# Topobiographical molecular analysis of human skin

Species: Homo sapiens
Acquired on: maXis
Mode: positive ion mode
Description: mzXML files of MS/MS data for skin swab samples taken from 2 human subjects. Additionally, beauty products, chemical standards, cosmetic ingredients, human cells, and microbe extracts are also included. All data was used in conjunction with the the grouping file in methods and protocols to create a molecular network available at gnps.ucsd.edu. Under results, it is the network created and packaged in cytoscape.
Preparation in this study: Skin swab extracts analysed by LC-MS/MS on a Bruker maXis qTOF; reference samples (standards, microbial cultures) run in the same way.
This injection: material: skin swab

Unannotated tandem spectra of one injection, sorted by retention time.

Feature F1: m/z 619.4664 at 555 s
{"ms2": [[117.0935,16],[227.1999,53],[248.8541,8],[255.2300,62],[256.2347,8],[283.2527,10],[311.2979,22],[312.2949,11],[349.2795,10],[578.8966,8],[617.2856,10],[617.4417,35],[617.9414,19],[619.4584,100]]}

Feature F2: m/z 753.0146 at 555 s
{"ms2": [[183.1741,13],[227.2024,54],[255.2333,41],[283.2631,61],[284.2653,29],[309.2798,13],[312.2979,9],[365.1316,13],[742.5177,15],[743.0274,9],[750.5267,90],[751.0302,62],[751.1657,11],[753.0059,100]]}

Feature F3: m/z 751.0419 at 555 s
{"ms2": [[133.0855,24],[227.2012,92],[228.2042,42],[255.2303,58],[256.2361,24],[283.2611,100],[284.2691,40],[309.2762,43],[742.0106,30],[747.5106,52],[748.2803,26],[748.4949,30],[749.2051,22],[749.5126,37]]}

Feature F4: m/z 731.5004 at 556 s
{"ms2": [[133.0863,37],[227.1977,34],[255.2319,86],[283.2657,95],[285.2731,36],[309.2784,51],[310.2828,26],[719.9847,43],[720.5109,41],[728.5162,100],[728.8405,26],[729.0120,65],[729.5076,49],[731.4923,98]]}

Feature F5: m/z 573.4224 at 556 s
{"ms2": [[123.9374,13],[155.0707,10],[191.0468,10],[199.1692,19],[200.1806,10],[227.2001,52],[255.2314,100],[256.2304,14],[283.2601,10],[391.1231,10],[539.4910,14],[565.3866,10],[571.4271,12],[573.4171,94]]}

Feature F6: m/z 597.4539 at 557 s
{"ms2": [[95.0835,12],[100.0890,14],[113.0755,12],[227.2005,90],[228.2031,26],[255.2330,53],[256.2356,27],[257.2358,14],[283.2613,17],[311.3008,19],[550.3555,15],[574.6854,18],[595.9362,21],[597.4466,100]]}

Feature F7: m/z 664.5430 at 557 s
{"ms2": [[171.1446,7],[173.1535,5],[185.1304,7],[199.1660,14],[227.1996,100],[241.1897,6],[255.2350,17],[256.2285,8],[283.1715,6],[283.2592,8],[405.3306,6],[633.3873,7],[656.4245,6],[664.5355,68]]}

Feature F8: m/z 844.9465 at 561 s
{"ms2": [[133.0870,33],[153.1236,9],[177.1094,13],[265.2550,12],[283.2693,11],[309.2797,100],[310.2856,69],[311.2879,10],[602.9253,9],[724.9661,14],[733.1803,9],[809.6569,9],[834.5690,9],[844.9484,26]]}

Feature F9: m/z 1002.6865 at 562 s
{"ms2": [[227.2015,21],[227.2314,8],[228.2046,12],[255.2306,14],[256.2361,11],[309.2842,15],[820.8678,8],[920.1303,8],[997.7270,9],[998.7198,18],[999.2169,9],[999.7399,9],[1000.7358,9],[1002.6796,100]]}

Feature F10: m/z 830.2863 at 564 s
{"ms2": [[95.0846,10],[133.0853,10],[227.2082,19],[265.1649,8],[283.2646,16],[309.2782,100],[310.2805,30],[311.2860,13],[701.4118,9],[719.8203,12],[799.3937,9],[826.0300,9],[827.6426,14],[828.5718,10]]}

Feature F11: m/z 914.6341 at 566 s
{"ms2": [[171.1378,10],[227.2013,11],[228.2028,12],[229.2035,7],[255.2292,9],[256.2353,8],[309.2770,13],[311.2986,6],[713.4427,6],[910.6686,10],[911.6765,8],[912.0959,6],[912.7468,5],[914.6205,100]]}

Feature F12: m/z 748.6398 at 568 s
{"ms2": [[177.1037,13],[227.1998,50],[228.2043,13],[255.2319,100],[256.2364,30],[283.2624,96],[285.2725,19],[309.2787,41],[310.2751,13],[311.2935,88],[312.2975,25],[647.4130,18],[648.7239,21],[745.5428,13]]}

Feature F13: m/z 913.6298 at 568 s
{"ms2": [[199.1647,14],[227.1971,30],[228.2093,9],[255.2278,14],[256.2362,12],[283.2639,14],[309.2823,9],[310.2772,10],[834.1125,10],[903.5781,11],[909.6633,19],[910.6562,20],[911.6669,11],[913.6194,100]]}

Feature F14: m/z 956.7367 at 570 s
{"ms2": [[133.0888,11],[199.1673,22],[227.2022,81],[228.2063,13],[255.2305,100],[256.2349,17],[309.2809,15],[311.2898,13],[873.6053,14],[953.7017,11],[954.1234,12],[954.6706,11],[954.7176,12],[956.7277,98]]}

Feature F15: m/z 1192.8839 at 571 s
{"ms2": [[133.0887,17],[135.1008,9],[177.1091,8],[177.1700,8],[199.1692,10],[265.2534,8],[283.2614,14],[309.2804,100],[310.2834,32],[314.1783,9],[465.3264,9],[921.6118,10],[977.5990,10],[1072.5840,9]]}

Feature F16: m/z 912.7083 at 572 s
{"ms2": [[227.2001,52],[228.2033,5],[229.2027,5],[255.2315,67],[256.2351,19],[283.2653,5],[311.2959,6],[832.0704,4],[832.5455,5],[835.0474,7],[909.6581,6],[910.0782,6],[910.6433,7],[912.6967,100]]}

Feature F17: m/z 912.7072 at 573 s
{"ms2": [[199.1647,16],[200.1735,9],[227.2007,96],[228.2064,27],[229.2094,7],[243.1787,7],[255.2325,98],[256.2357,9],[283.2633,33],[835.5350,7],[908.6650,14],[909.6624,17],[910.6600,11],[912.6979,100]]}

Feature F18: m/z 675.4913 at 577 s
{"ms2": [[155.0719,5],[213.0734,5],[227.1996,49],[228.2027,22],[239.2324,6],[255.2324,56],[256.2368,19],[283.2623,58],[284.2654,18],[305.1565,5],[349.1938,5],[365.1322,5],[672.4924,5],[675.4842,100]]}

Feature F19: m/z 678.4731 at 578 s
{"ms2": [[133.0825,10],[227.1990,70],[228.2070,10],[255.2320,54],[256.2354,10],[283.2616,72],[284.2639,14],[495.2599,15],[551.3262,21],[552.3314,11],[663.4493,31],[675.4834,100],[675.9866,76],[676.4851,48]]}

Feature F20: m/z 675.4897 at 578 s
{"ms2": [[109.1024,11],[125.1330,9],[133.0897,19],[227.1996,100],[240.1465,9],[255.2314,34],[283.2619,68],[284.2703,15],[311.2983,11],[365.1365,14],[551.3251,12],[663.4556,10],[672.5317,10],[675.4837,97]]}

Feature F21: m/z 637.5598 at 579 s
{"ms2": [[145.9517,5],[186.0860,5],[199.1016,5],[227.1891,6],[254.2467,100],[255.2493,19],[309.2707,8],[314.9254,5],[337.2769,6],[338.2910,5],[339.2750,6],[600.5039,5],[615.9349,5],[626.4347,5]]}

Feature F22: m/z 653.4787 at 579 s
{"ms2": [[95.0501,3],[123.9615,3],[177.1097,3],[227.1995,30],[228.2043,5],[255.2300,33],[256.2337,14],[283.2627,52],[284.2707,7],[337.0983,3],[645.2740,3],[650.4606,3],[651.4702,3],[653.4698,100]]}

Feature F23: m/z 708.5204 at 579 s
{"ms2": [[227.2001,48],[255.2323,24],[283.2657,22],[284.2644,20],[327.0783,39],[383.1418,56],[384.1432,28],[439.2008,71],[440.2061,28],[495.2655,100],[663.4536,58],[664.4570,53],[705.6109,20],[708.5126,78]]}

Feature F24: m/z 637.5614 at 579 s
{"ms2": [[99.0414,7],[177.0902,9],[184.8892,7],[212.2122,8],[228.2090,7],[254.2467,100],[255.2520,26],[283.2690,7],[287.2448,7],[289.2396,8],[309.2664,11],[385.2975,8],[401.9501,7],[634.6235,7]]}

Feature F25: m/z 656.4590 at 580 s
{"ms2": [[227.2002,58],[228.2037,12],[255.2307,75],[256.2342,13],[279.1882,5],[283.2633,62],[284.2656,10],[617.0503,5],[639.6804,6],[653.3646,5],[653.4708,100],[653.9714,83],[654.4695,53],[656.4496,57]]}

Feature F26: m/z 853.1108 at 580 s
{"ms2": [[177.1151,11],[199.1032,10],[227.1990,61],[228.2073,24],[255.2322,36],[283.2636,46],[284.2672,13],[311.2935,69],[463.1366,9],[481.2659,10],[844.0981,10],[844.5851,12],[850.6851,10],[853.1063,100]]}

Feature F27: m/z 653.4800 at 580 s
{"ms2": [[177.1115,6],[193.1048,4],[227.1998,62],[227.2850,4],[228.2026,11],[229.2057,5],[255.2304,24],[256.2324,6],[257.2344,4],[283.2634,47],[284.2655,14],[406.7596,4],[650.0929,4],[653.4703,100]]}

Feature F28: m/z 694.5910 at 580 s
{"ms2": [[227.2006,100],[228.2036,19],[283.2590,16],[285.2737,8],[309.2801,9],[320.1758,9],[360.8458,8],[395.2817,11],[473.1321,8],[517.3579,10],[564.7241,8],[658.4325,8],[691.4944,15],[691.9824,15]]}

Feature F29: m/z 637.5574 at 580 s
{"ms2": [[227.1996,9],[239.1586,6],[254.2489,100],[255.2305,7],[255.2524,25],[283.2622,9],[309.2779,8],[311.2949,8],[423.7625,6],[521.8127,6],[633.8660,7],[633.9661,7],[634.4457,9],[637.5502,76]]}

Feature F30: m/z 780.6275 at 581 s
{"ms2": [[227.2004,100],[228.2016,17],[229.2037,6],[255.1215,5],[255.2314,87],[256.2328,37],[273.1980,6],[310.2784,5],[311.3018,7],[674.7952,6],[778.0686,7],[778.2017,6],[779.0711,6],[780.6169,95]]}

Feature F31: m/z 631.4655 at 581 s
{"ms2": [[102.0717,6],[133.0887,7],[134.0927,9],[211.2085,7],[227.1993,69],[228.2044,16],[255.2322,80],[256.2341,25],[283.2623,100],[284.2675,27],[285.2615,8],[371.1009,11],[623.9492,7],[627.6694,7]]}

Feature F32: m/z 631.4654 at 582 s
{"ms2": [[111.0473,4],[133.0848,3],[155.0723,5],[227.2015,51],[228.2033,9],[230.2138,3],[247.2413,3],[255.2318,31],[283.2622,54],[283.8183,4],[284.2645,10],[303.1478,3],[623.9444,4],[631.4572,100]]}

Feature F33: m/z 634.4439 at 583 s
{"ms2": [[109.1033,6],[227.2001,69],[228.2066,8],[254.2454,48],[255.2318,28],[256.2287,6],[283.2625,58],[284.2685,24],[309.2668,9],[332.7445,6],[631.4556,100],[631.9584,74],[632.4602,23],[634.4378,55]]}

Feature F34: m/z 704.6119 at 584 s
{"ms2": [[227.2007,89],[228.2051,12],[255.2326,57],[283.2624,52],[284.2653,24],[311.1583,7],[311.2945,70],[312.2953,24],[380.2725,7],[509.3134,7],[663.4476,15],[687.5828,9],[688.6851,8],[704.6017,100]]}

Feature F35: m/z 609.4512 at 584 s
{"ms2": [[227.1995,24],[228.2028,9],[255.2309,61],[256.2321,15],[282.2698,7],[283.2616,69],[284.2685,14],[353.8235,8],[398.7800,7],[593.7816,7],[605.5879,7],[606.5661,8],[607.8062,8],[609.4429,100]]}

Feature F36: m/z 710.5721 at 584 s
{"ms2": [[109.1025,11],[306.8875,11],[309.2773,12],[311.2937,14],[312.2957,11],[341.2814,11],[383.1573,18],[663.4485,12],[664.4462,12],[700.9182,11],[707.6260,12],[708.0156,11],[708.5201,11],[710.5628,100]]}

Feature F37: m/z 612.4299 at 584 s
{"ms2": [[111.0487,9],[226.2157,14],[227.2000,75],[228.2012,19],[255.2309,96],[256.2366,10],[283.2641,62],[284.2660,32],[355.0649,11],[609.3757,10],[609.4440,78],[609.9437,100],[610.4457,47],[612.4257,82]]}

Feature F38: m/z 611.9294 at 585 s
{"ms2": [[107.9655,4],[226.2165,6],[227.2024,47],[228.2057,12],[255.2328,30],[283.2611,77],[284.2659,14],[285.2723,6],[299.3214,5],[376.7682,7],[609.4442,78],[609.9453,84],[610.1761,5],[611.9222,100]]}

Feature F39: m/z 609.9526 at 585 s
{"ms2": [[133.0864,7],[226.2162,9],[227.2006,43],[228.2047,13],[243.9452,7],[255.2322,36],[256.2357,11],[283.2618,77],[284.2621,20],[303.1412,9],[342.7671,7],[600.9323,8],[601.4331,7],[609.9457,100]]}

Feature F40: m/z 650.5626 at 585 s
{"ms2": [[199.1861,7],[206.8827,7],[227.2005,100],[228.2086,15],[239.1682,6],[255.2296,10],[264.2719,7],[283.2646,10],[285.2741,7],[309.2774,8],[457.2858,7],[634.5328,9],[647.6156,7],[650.5554,64]]}

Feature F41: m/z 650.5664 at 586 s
{"ms2": [[222.1504,11],[227.2012,100],[228.2067,22],[239.1498,9],[254.1449,10],[255.2330,9],[283.2623,17],[283.3065,9],[337.1039,9],[359.2727,13],[437.3062,9],[581.9243,9],[647.4471,9],[647.9382,9]]}

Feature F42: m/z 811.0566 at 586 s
{"ms2": [[177.1129,17],[227.1994,67],[239.1455,14],[255.2334,34],[256.2393,15],[283.2610,37],[309.2811,21],[311.2919,55],[312.2969,28],[327.2087,13],[481.2604,12],[808.5703,100],[809.0784,38],[811.0500,48]]}

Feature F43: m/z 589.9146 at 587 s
{"ms2": [[129.9922,7],[133.0874,10],[227.2018,32],[228.2072,11],[255.2319,54],[256.2357,7],[257.2322,8],[283.2626,34],[284.2677,14],[508.4603,15],[587.4339,56],[587.5042,9],[587.9348,60],[589.9082,100]]}

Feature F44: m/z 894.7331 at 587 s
{"ms2": [[97.0630,9],[227.1997,13],[255.2307,49],[256.2308,14],[283.2632,100],[284.2655,20],[311.2930,73],[419.2323,8],[813.5103,13],[814.0326,16],[875.5315,9],[879.7017,9],[891.5621,9],[894.7239,59]]}

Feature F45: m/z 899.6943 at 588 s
{"ms2": [[227.1966,47],[256.2363,35],[283.2602,100],[284.2628,57],[309.2780,40],[340.3370,34],[643.4408,42],[759.4871,31],[895.7260,69],[896.6501,39],[896.7311,43],[897.1530,40],[897.6152,33],[898.1139,35]]}

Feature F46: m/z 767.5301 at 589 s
{"ms2": [[133.0852,15],[227.1975,31],[255.2285,22],[283.2644,16],[310.2787,12],[311.2957,50],[312.2964,12],[313.2978,14],[756.5490,15],[759.0020,12],[764.5484,100],[764.8607,13],[765.0435,53],[765.5471,51]]}

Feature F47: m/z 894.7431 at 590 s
{"ms2": [[227.2016,26],[255.2326,88],[256.2330,47],[283.2630,100],[284.2672,30],[309.2792,28],[311.2960,92],[339.3240,15],[375.1952,12],[613.3281,12],[877.6938,51],[878.6912,14],[890.0925,17],[893.0785,21]]}

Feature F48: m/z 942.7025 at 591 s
{"ms2": [[199.1663,14],[227.2047,39],[229.2075,13],[283.2593,29],[285.2764,15],[309.2751,21],[311.2965,16],[938.7564,27],[939.6782,17],[939.7589,38],[940.6578,13],[940.7327,14],[940.7729,14],[942.6934,100]]}

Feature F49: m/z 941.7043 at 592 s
{"ms2": [[133.0865,26],[172.1465,16],[226.9517,23],[227.2004,95],[228.2034,56],[256.2349,21],[283.2678,39],[311.2957,20],[770.0113,18],[937.5914,24],[937.7396,50],[938.7411,100],[939.6797,18],[939.7460,28]]}

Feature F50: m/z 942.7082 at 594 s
{"ms2": [[103.0706,41],[199.1609,41],[227.2052,100],[228.1975,78],[255.2318,90],[275.1243,47],[283.2664,47],[291.2658,43],[303.0375,53],[394.7688,45],[399.3087,53],[741.4970,51],[769.5456,43],[939.7345,61]]}
